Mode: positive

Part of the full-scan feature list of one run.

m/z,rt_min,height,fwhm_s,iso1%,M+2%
130.967,8.60,2.7e1,28,-,-
185.924,8.62,2.3e1,15,-,-
111.969,8.62,1.6e1,17,-,-
189.928,8.62,1.3e1,10,-,-
252.855,8.62,7.1e0,9,-,-
153.961,8.64,1.9e1,15,-,-
250.856,8.64,1.3e1,7,-,-
142.989,8.66,2.8e1,9,-,-
171.972,8.66,7.1e0,6,-,-
114.967,8.67,3.0e1,9,-,-
153.126,8.67,1.4e1,18,-,-
179.077,8.67,9.1e0,11,-,-
272.875,8.67,8.1e0,10,-,-
112.518,8.69,1.5e1,5,-,-
118.962,8.69,1.2e1,13,-,-
154.968,8.71,3.4e1,6,-,-
142.961,8.71,2.5e1,8,-,-
185.927,8.71,2.4e1,5,-,-
111.519,8.72,2.2e1,6,-,-
155.972,8.72,1.6e1,11,-,-
113.014,8.72,7.6e0,5,-,-
187.927,8.76,3.9e1,31,-,-
109.969,8.76,1.7e1,20,-,-
245.879,8.76,1.6e1,10,-,-
313.901,8.76,1.6e1,6,-,-
296.861,8.76,9.1e0,8,-,-
299.077,8.76,9.1e0,6,-,-
293.881,8.77,1.5e1,16,-,-
155.002,8.77,1.3e1,14,-,-
236.935,8.77,9.7e0,4,-,-
130.965,8.79,3.0e1,20,-,-
149.934,8.79,2.2e1,31,-,-
126.967,8.79,1.7e1,23,-,-
250.867,8.79,1.5e1,7,-,-
301.849,8.81,1.0e1,15,-,-
135.971,8.83,3.2e1,12,-,-
158.000,8.84,1.9e1,23,-,-
391.283,8.84,1.5e1,14,-,-
256.856,8.84,1.0e1,7,-,-
298.085,8.84,7.1e0,14,-,-
